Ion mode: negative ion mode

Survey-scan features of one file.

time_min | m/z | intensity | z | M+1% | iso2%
0.10 | 392.834 | 1.2e1 | - | - | -
0.10 | 259.825 | 5.1e0 | - | - | -
0.12 | 260.820 | 5.1e0 | - | - | -
0.14 | 422.782 | 6.1e0 | - | - | -
0.15 | 189.891 | 4.1e0 | - | - | -
0.17 | 143.900 | 1.6e1 | - | - | -
0.19 | 219.823 | 1.0e1 | - | - | -
0.19 | 142.900 | 9.1e0 | - | - | -
0.19 | 184.888 | 8.0e0 | - | - | -
0.19 | 378.701 | 4.1e0 | - | - | -
0.22 | 102.939 | 1.5e1 | - | - | -
0.22 | 529.700 | 1.0e1 | - | - | -
0.22 | 183.013 | 6.1e0 | - | - | -
0.24 | 361.726 | 1.0e1 | - | - | -
0.24 | 307.866 | 8.1e0 | - | - | -
0.25 | 216.829 | 1.0e1 | - | - | -
0.25 | 572.722 | 6.1e0 | - | - | -
0.27 | 308.870 | 1.0e1 | - | - | -
0.27 | 641.619 | 9.1e0 | - | - | -
0.27 | 494.701 | 7.2e0 | - | - | -
0.29 | 157.928 | 3.0e0 | - | - | -
0.32 | 445.682 | 9.1e0 | - | - | -
0.32 | 103.921 | 9.1e0 | - | - | -
0.32 | 441.679 | 7.1e0 | - | - | -
0.34 | 529.726 | 8.1e0 | - | - | -
0.36 | 256.828 | 5.1e0 | - | - | -
0.36 | 633.583 | 3.0e0 | - | - | -
0.37 | 450.750 | 8.1e0 | - | - | -
0.37 | 420.766 | 7.1e0 | - | - | -
0.39 | 362.722 | 1.4e1 | - | - | -
0.39 | 368.734 | 5.1e0 | - | - | -
0.41 | 496.724 | 7.7e0 | - | - | -
0.44 | 216.830 | 9.1e0 | - | - | -
0.44 | 245.816 | 4.1e0 | - | - | -
0.46 | 305.867 | 6.1e0 | - | - | -
0.48 | 220.826 | 1.3e1 | - | - | -
0.48 | 214.832 | 9.8e0 | - | - | -
0.49 | 261.824 | 8.1e0 | - | - | -
0.49 | 630.665 | 6.1e0 | - | - | -
0.49 | 345.868 | 5.1e0 | - | - | -
0.51 | 116.928 | 8.3e0 | - | - | -
0.51 | 222.828 | 8.1e0 | - | - | -
0.51 | 541.713 | 5.1e0 | - | - | -
0.56 | 316.875 | 1.1e1 | - | - | -
0.59 | 533.739 | 1.0e1 | - | - | -
0.61 | 220.831 | 1.6e1 | - | - | -
0.61 | 184.888 | 6.1e0 | - | - | -
0.63 | 104.931 | 5.1e0 | - | - | -
1.05 | 286.911 | 1.6e1 | - | - | -
1.05 | 616.812 | 1.4e1 | - | - | -
1.07 | 253.932 | 1.5e1 | - | - | -
1.07 | 268.930 | 1.0e1 | - | - | -
1.11 | 143.899 | 1.6e1 | - | - | -
1.11 | 325.951 | 1.3e1 | - | - | -
1.12 | 737.801 | 1.0e1 | - | - | -
1.16 | 359.941 | 1.5e1 | - | - | -
1.16 | 140.902 | 1.4e1 | - | - | -
1.21 | 174.953 | 1.1e1 | - | - | -
1.21 | 148.900 | 9.1e0 | - | - | -
1.22 | 112.989 | 1.4e1 | - | - | -
1.24 | 243.903 | 1.0e1 | - | - | -
1.24 | 306.791 | 9.4e0 | - | - | -
1.31 | 300.793 | 1.3e1 | - | - | -
1.36 | 145.903 | 7.1e0 | - | - | -
1.38 | 390.811 | 1.0e1 | - | - | -
1.39 | 187.888 | 6.1e0 | - | - | -
1.45 | 143.046 | 1.5e1 | - | - | -
1.45 | 304.794 | 1.3e1 | - | - | -
1.45 | 288.065 | 1.3e1 | - | - | -
1.46 | 463.803 | 1.6e1 | - | - | -
1.48 | 344.864 | 9.9e0 | - | - | -
1.51 | 112.988 | 1.1e1 | - | - | -
1.53 | 142.896 | 1.0e1 | - | - | -
1.55 | 148.907 | 1.0e1 | - | - | -
1.56 | 307.786 | 1.1e1 | - | - | -
1.60 | 133.014 | 9.1e0 | - | - | -
1.60 | 508.860 | 9.1e0 | - | - | -
1.60 | 304.944 | 7.6e0 | - | - | -
1.62 | 433.816 | 1.1e1 | - | - | -
1.62 | 693.671 | 7.1e0 | - | - | -
1.63 | 316.816 | 1.5e1 | - | - | -
1.63 | 506.860 | 6.5e0 | - | - | -
1.65 | 632.767 | 7.1e0 | - | - | -
1.67 | 501.862 | 1.6e1 | - | - | -
1.67 | 404.786 | 1.4e1 | - | - | -
1.67 | 631.720 | 1.2e1 | - | - | -
1.70 | 390.819 | 1.2e1 | - | - | -
1.72 | 143.898 | 1.6e1 | - | - | -
1.72 | 300.787 | 1.3e1 | - | - | -
1.75 | 344.860 | 1.0e1 | - | - | -
1.75 | 216.821 | 5.0e0 | - | - | -
1.79 | 305.789 | 1.6e1 | - | - | -
1.79 | 148.903 | 8.1e0 | - | - | -
1.80 | 303.791 | 1.4e1 | - | - | -
1.85 | 1340.430 | 1.4e1 | - | - | -
1.85 | 222.831 | 7.1e0 | - | - | -
1.87 | 146.959 | 7.1e0 | - | - | -
1.89 | 137.008 | 1.6e1 | - | - | -
1.89 | 145.900 | 1.1e1 | - | - | -
1.89 | 184.890 | 9.1e0 | - | - | -
1.90 | 116.929 | 9.9e0 | - | - | -
1.90 | 142.896 | 9.1e0 | - | - | -
1.90 | 543.728 | 7.1e0 | - | - | -
1.92 | 144.899 | 1.5e1 | - | - | -
1.92 | 386.052 | 8.1e0 | - | - | -
1.97 | 364.718 | 5.1e0 | - | - | -
2.04 | 189.889 | 5.1e0 | - | - | -
2.04 | 186.881 | 5.1e0 | - | - | -
2.07 | 390.824 | 1.2e1 | - | - | -
2.09 | 222.819 | 8.1e0 | - | - | -
2.09 | 115.921 | 6.1e0 | - | - | -
2.13 | 102.936 | 1.3e1 | - | - | -
2.13 | 186.891 | 9.1e0 | - | - | -
2.14 | 220.827 | 1.2e1 | - | - | -
2.14 | 308.877 | 9.1e0 | - | - | -
2.16 | 452.719 | 5.8e0 | - | - | -
2.18 | 143.900 | 1.5e1 | - | - | -
2.18 | 234.873 | 8.1e0 | - | - | -
2.19 | 217.827 | 9.7e0 | - | - | -
2.21 | 364.767 | 5.1e0 | - | - | -
2.23 | 188.889 | 9.1e0 | - | - | -
2.23 | 112.981 | 4.1e0 | - | - | -
2.24 | 142.903 | 9.1e0 | - | - | -
2.24 | 102.935 | 7.1e0 | - | - | -
2.26 | 310.792 | 9.1e0 | - | - | -
2.26 | 238.867 | 7.8e0 | - | - | -
2.26 | 187.941 | 5.1e0 | - | - | -
2.30 | 320.758 | 4.1e0 | - | - | -
2.31 | 442.707 | 4.1e0 | - | - | -
2.33 | 144.900 | 1.6e1 | - | - | -
2.33 | 140.900 | 1.5e1 | - | - | -
2.33 | 148.902 | 1.2e1 | - | - | -
2.33 | 103.917 | 5.1e0 | - | - | -
2.33 | 549.723 | 4.1e0 | - | - | -
2.36 | 146.933 | 1.0e1 | - | - | -
2.36 | 571.794 | 5.1e0 | - | - | -
2.40 | 145.901 | 1.4e1 | - | - | -
2.43 | 389.829 | 7.1e0 | - | - | -
2.43 | 247.821 | 4.1e0 | - | - | -
2.45 | 270.865 | 1.2e1 | - | - | -
2.45 | 299.777 | 9.1e0 | - | - | -
2.45 | 391.828 | 8.1e0 | - | - | -
2.45 | 360.727 | 8.1e0 | - | - | -
2.48 | 190.887 | 1.4e1 | - | - | -
2.48 | 217.830 | 1.0e1 | - | - | -
2.50 | 392.820 | 9.1e0 | - | - | -
2.50 | 146.938 | 8.1e0 | - | - | -
2.52 | 188.885 | 1.1e1 | - | - | -
2.53 | 186.887 | 7.1e0 | - | - | -
2.57 | 192.891 | 8.1e0 | - | - | -
2.58 | 220.830 | 1.3e1 | - | - | -
2.58 | 142.897 | 1.0e1 | - | - | -
2.62 | 116.928 | 1.0e1 | - | - | -
2.67 | 146.931 | 1.2e1 | - | - | -
2.67 | 290.781 | 5.1e0 | - | - | -
2.69 | 104.931 | 4.1e0 | - | - | -
2.70 | 418.796 | 9.1e0 | - | - | -
2.74 | 154.949 | 6.1e0 | - | - | -
2.75 | 305.782 | 1.2e1 | - | - | -
2.75 | 189.887 | 8.1e0 | - | - | -
2.75 | 466.990 | 5.1e0 | - | - | -
2.77 | 217.829 | 1.0e1 | - | - | -
2.77 | 148.903 | 9.1e0 | - | - | -
2.79 | 344.864 | 1.2e1 | - | - | -
2.79 | 220.834 | 1.1e1 | - | - | -
2.79 | 187.891 | 1.0e1 | - | - | -
2.82 | 392.814 | 1.0e1 | - | - | -
2.84 | 104.928 | 7.1e0 | - | - | -
2.86 | 219.835 | 8.1e0 | - | - | -
2.87 | 240.873 | 1.0e1 | - | - | -
2.89 | 308.788 | 1.7e1 | - | - | -
2.89 | 142.897 | 1.6e1 | - | - | -
2.89 | 145.898 | 1.2e1 | - | - | -
2.89 | 401.807 | 8.1e0 | - | - | -
2.91 | 270.863 | 8.1e0 | - | - | -
2.92 | 116.931 | 9.1e0 | - | - | -
2.92 | 115.922 | 7.1e0 | - | - | -
2.94 | 298.791 | 1.1e1 | - | - | -
2.96 | 186.889 | 6.1e0 | - | - | -
2.96 | 233.819 | 5.1e0 | - | - | -
2.98 | 307.791 | 1.3e1 | - | - | -
2.98 | 345.860 | 5.1e0 | - | - | -
2.99 | 237.873 | 7.6e0 | - | - | -
3.01 | 218.824 | 1.2e1 | - | - | -
3.01 | 184.895 | 1.1e1 | - | - | -
3.01 | 618.639 | 6.4e0 | - | - | -
3.03 | 240.877 | 1.1e1 | - | - | -
3.03 | 242.865 | 5.1e0 | - | - | -
3.08 | 217.839 | 6.4e0 | - | - | -
3.08 | 192.886 | 4.1e0 | - | - | -
3.09 | 116.928 | 1.2e1 | - | - | -
3.20 | 238.867 | 1.0e1 | - | - | -
3.21 | 145.902 | 1.2e1 | - | - | -
3.21 | 310.775 | 1.1e1 | - | - | -
3.23 | 220.830 | 1.6e1 | - | - | -
3.23 | 410.810 | 4.7e0 | - | - | -
3.25 | 142.895 | 1.5e1 | - | - | -
3.26 | 104.927 | 5.1e0 | - | - | -
3.28 | 627.670 | 7.1e0 | - | - | -
3.30 | 303.782 | 1.2e1 | - | - | -
3.37 | 298.802 | 1.1e1 | - | - | -
3.38 | 461.026 | 1.3e1 | - | - | -
3.45 | 140.899 | 1.7e1 | - | - | -
3.45 | 184.893 | 1.4e1 | - | - | -
3.50 | 135.042 | 1.7e1 | - | - | -
3.50 | 293.125 | 1.4e1 | - | - | -
3.52 | 296.798 | 1.4e1 | - | - | -
3.52 | 390.807 | 7.2e0 | - | - | -
3.54 | 218.831 | 1.2e1 | - | - | -
3.54 | 223.026 | 1.0e1 | - | - | -
3.54 | 260.812 | 6.1e0 | - | - | -
3.55 | 496.740 | 8.1e0 | - | - | -
3.57 | 214.830 | 7.1e0 | - | - | -
3.59 | 529.717 | 5.1e0 | - | - | -
3.60 | 218.826 | 1.2e1 | - | - | -
3.60 | 317.871 | 5.1e0 | - | - | -
3.64 | 303.783 | 1.6e1 | - | - | -
3.67 | 145.896 | 1.3e1 | - | - | -
3.67 | 115.918 | 9.1e0 | - | - | -
3.69 | 305.786 | 1.5e1 | - | - | -
3.69 | 188.891 | 1.3e1 | - | - | -
3.71 | 1135.298 | 7.1e0 | - | - | -
3.72 | 496.746 | 6.1e0 | - | - | -
3.81 | 140.897 | 1.3e1 | - | - | -
3.81 | 634.952 | 1.2e1 | - | - | -
3.84 | 142.899 | 1.6e1 | - | - | -
3.86 | 220.826 | 8.1e0 | - | - | -
3.88 | 447.043 | 8.1e0 | - | - | -
3.96 | 303.791 | 1.6e1 | - | - | -
3.96 | 148.904 | 1.4e1 | - | - | -
3.96 | 115.921 | 9.1e0 | - | - | -
3.98 | 102.937 | 1.5e1 | - | - | -
4.00 | 190.887 | 1.6e1 | - | - | -
4.00 | 300.788 | 1.5e1 | - | - | -
4.01 | 218.830 | 1.0e1 | - | - | -
4.03 | 216.832 | 1.0e1 | - | - | -
4.06 | 148.899 | 1.6e1 | - | - | -
4.06 | 188.888 | 1.1e1 | - | - | -
4.10 | 142.898 | 1.5e1 | - | - | -
4.11 | 306.794 | 1.6e1 | - | - | -
4.11 | 307.786 | 1.5e1 | - | - | -
4.18 | 187.889 | 9.1e0 | - | - | -
4.20 | 115.916 | 7.1e0 | - | - | -
4.22 | 240.873 | 1.2e1 | - | - | -
4.23 | 442.985 | 1.2e1 | - | - | -
4.27 | 301.790 | 1.2e1 | - | - | -
4.27 | 1385.652 | 8.1e0 | - | - | -
4.30 | 142.897 | 1.6e1 | - | - | -
4.32 | 308.790 | 1.2e1 | - | - | -
4.32 | 429.804 | 5.1e0 | - | - | -
4.35 | 270.863 | 1.5e1 | - | - | -
4.37 | 192.892 | 6.1e0 | - | - | -
4.40 | 146.940 | 1.1e1 | - | - | -
4.42 | 316.870 | 6.1e0 | - | - | -
4.42 | 236.869 | 5.1e0 | - | - | -
4.44 | 303.788 | 1.5e1 | - | - | -
4.44 | 146.936 | 8.1e0 | - | - | -
4.51 | 115.919 | 1.2e1 | - | - | -
4.56 | 299.795 | 1.2e1 | - | - | -
4.59 | 825.160 | 1.3e1 | - | - | -
4.61 | 593.168 | 1.5e1 | - | - | -
4.68 | 344.854 | 1.6e1 | - | - | -
4.68 | 184.890 | 9.1e0 | - | - | -
4.69 | 112.982 | 6.1e0 | - | - | -
4.71 | 145.900 | 1.5e1 | - | - | -
4.73 | 216.827 | 7.1e0 | - | - | -
4.76 | 635.016 | 9.1e0 | - | - | -
4.78 | 192.891 | 1.1e1 | - | - | -
4.95 | 222.847 | 1.6e1 | - | - | -
4.95 | 537.889 | 1.5e1 | - | - | -
4.97 | 192.885 | 1.0e1 | - | - | -
4.98 | 142.900 | 1.6e1 | - | - | -
5.00 | 222.830 | 1.0e1 | - | - | -
5.05 | 216.827 | 7.1e0 | - | - | -
5.07 | 307.789 | 1.5e1 | - | - | -
5.07 | 148.901 | 1.4e1 | - | - | -
5.08 | 681.111 | 1.3e1 | - | - | -
5.08 | 217.831 | 8.1e0 | - | - | -
5.08 | 234.868 | 5.1e0 | - | - | -
5.10 | 656.108 | 1.6e1 | - | - | -
5.10 | 270.864 | 1.6e1 | - | - | -
5.17 | 308.780 | 1.4e1 | - | - | -
5.20 | 117.927 | 5.7e0 | - | - | -
5.25 | 186.888 | 7.1e0 | - | - | -
5.27 | 220.825 | 1.4e1 | - | - | -
5.29 | 301.789 | 1.2e1 | - | - | -
5.31 | 270.870 | 8.1e0 | - | - | -
5.34 | 188.883 | 1.2e1 | - | - | -
5.34 | 427.188 | 1.0e1 | - | - | -
5.34 | 823.301 | 8.1e0 | - | - | -
5.36 | 307.794 | 1.6e1 | - | - | -
5.36 | 759.245 | 1.3e1 | - | - | -
5.36 | 187.896 | 7.6e0 | - | - | -
5.36 | 100.929 | 7.1e0 | - | - | -
5.37 | 142.898 | 1.3e1 | - | - | -
5.37 | 102.948 | 1.1e1 | - | - | -
5.37 | 401.812 | 8.1e0 | - | - | -
5.39 | 303.788 | 1.6e1 | - | - | -
5.41 | 220.831 | 1.6e1 | - | - | -
5.41 | 234.870 | 5.1e0 | - | - | -
5.44 | 759.266 | 1.3e1 | - | - | -
5.44 | 100.933 | 1.3e1 | - | - | -
5.44 | 102.946 | 1.2e1 | - | - | -
5.46 | 247.936 | 1.4e1 | - | - | -
5.46 | 240.872 | 7.6e0 | - | - | -
5.46 | 186.888 | 7.1e0 | - | - | -
5.48 | 174.870 | 8.1e0 | - | - | -
5.51 | 216.831 | 8.1e0 | - | - | -
5.54 | 187.892 | 8.1e0 | - | - | -
5.56 | 299.791 | 1.7e1 | - | - | -
5.58 | 305.780 | 1.6e1 | - | - | -
5.58 | 102.932 | 8.5e0 | - | - | -
5.63 | 192.887 | 1.3e1 | - | - | -
5.63 | 220.825 | 1.2e1 | - | - | -
5.63 | 704.539 | 5.1e0 | - | - | -
5.65 | 142.894 | 1.3e1 | - | - | -
5.65 | 225.113 | 8.1e0 | - | - | -
5.65 | 306.873 | 7.1e0 | - | - | -
5.68 | 112.988 | 6.1e0 | - | - | -
5.70 | 146.934 | 1.2e1 | - | - | -
5.70 | 490.792 | 4.1e0 | - | - | -
5.73 | 218.826 | 1.5e1 | - | - | -
5.73 | 186.883 | 6.1e0 | - | - | -
5.73 | 177.898 | 5.1e0 | - | - | -
5.75 | 807.312 | 1.3e1 | - | - | -
5.76 | 240.874 | 1.3e1 | - | - | -
5.83 | 100.930 | 8.1e0 | - | - | -
5.85 | 234.875 | 7.1e0 | - | - | -
5.87 | 238.866 | 8.1e0 | - | - | -
5.90 | 340.856 | 1.1e1 | - | - | -
5.92 | 270.865 | 1.5e1 | - | - | -
5.93 | 217.824 | 1.0e1 | - | - | -
5.93 | 187.885 | 9.4e0 | - | - | -
5.93 | 390.805 | 9.1e0 | - | - | -
5.99 | 100.937 | 1.0e1 | - | - | -
6.00 | 550.022 | 1.5e1 | - | - | -
6.04 | 145.897 | 1.5e1 | - | - | -
6.04 | 496.712 | 1.1e1 | - | - | -
6.05 | 220.832 | 1.2e1 | - | - | -
6.12 | 117.924 | 1.1e1 | - | - | -
6.12 | 103.922 | 8.1e0 | - | - | -
6.14 | 270.865 | 1.2e1 | - | - | -
6.16 | 236.869 | 7.1e0 | - | - | -
6.16 | 104.931 | 7.1e0 | - | - | -
6.19 | 643.105 | 9.7e0 | - | - | -
6.19 | 256.829 | 9.1e0 | - | - | -
6.19 | 247.937 | 8.1e0 | - | - | -
6.19 | 303.774 | 7.5e0 | - | - | -
6.21 | 544.301 | 4.5e0 | - | - | -
6.21 | 670.081 | 4.1e0 | - | - | -
6.22 | 145.900 | 1.4e1 | - | - | -
6.22 | 189.883 | 7.1e0 | - | - | -
6.22 | 557.107 | 7.0e0 | - | - | -
6.22 | 685.056 | 6.1e0 | - | - | -
6.24 | 322.751 | 8.1e0 | - | - | -
6.24 | 312.780 | 7.1e0 | - | - | -
6.24 | 316.756 | 5.1e0 | - | - | -
6.26 | 220.830 | 1.5e1 | - | - | -
6.26 | 505.708 | 4.1e0 | - | - | -
6.27 | 112.984 | 1.0e1 | - | - | -
6.27 | 260.822 | 9.1e0 | - | - | -
6.27 | 405.731 | 6.1e0 | - | - | -
6.29 | 237.867 | 7.1e0 | - | - | -
6.31 | 102.951 | 1.6e1 | - | - | -
6.34 | 142.895 | 1.5e1 | - | - | -
6.34 | 135.113 | 5.9e0 | - | - | -
6.36 | 262.820 | 1.3e1 | - | - | -
6.36 | 117.927 | 1.2e1 | - | - | -
6.36 | 100.932 | 1.2e1 | - | - | -
6.36 | 353.037 | 1.2e1 | - | - | -
6.46 | 217.831 | 1.0e1 | - | - | -
6.48 | 186.889 | 8.1e0 | - | - | -
6.50 | 585.303 | 1.1e1 | - | - | -
6.50 | 310.791 | 9.1e0 | - | - | -
6.50 | 104.929 | 7.1e0 | - | - | -
6.50 | 543.741 | 6.1e0 | - | - | -
6.51 | 145.897 | 1.6e1 | - | - | -
6.53 | 542.736 | 9.1e0 | - | - | -
6.55 | 100.933 | 1.0e1 | - | - | -
6.55 | 103.919 | 9.1e0 | - | - | -
6.55 | 235.820 | 7.1e0 | - | - | -
6.56 | 247.942 | 1.0e1 | - | - | -
6.56 | 658.316 | 5.1e0 | - | - | -
6.58 | 117.932 | 1.1e1 | - | - | -
6.61 | 174.862 | 9.1e0 | - | - | -
6.61 | 180.859 | 5.1e0 | - | - | -
6.61 | 434.030 | 4.1e0 | - | - | -
6.63 | 238.871 | 6.5e0 | - | - | -
6.65 | 246.933 | 1.5e1 | - | - | -
6.68 | 188.885 | 1.1e1 | - | - | -
6.70 | 307.787 | 1.5e1 | - | - | -
6.70 | 270.868 | 1.2e1 | - | - | -
6.73 | 603.334 | 1.6e1 | - | - | -
6.73 | 248.943 | 1.6e1 | - | - | -
6.73 | 146.940 | 1.2e1 | - | - | -
6.75 | 142.896 | 1.5e1 | - | - | -
6.75 | 322.759 | 8.1e0 | - | - | -
6.77 | 316.868 | 8.1e0 | - | - | -
6.77 | 605.373 | 6.1e0 | - | - | -
6.77 | 114.931 | 5.1e0 | - | - | -
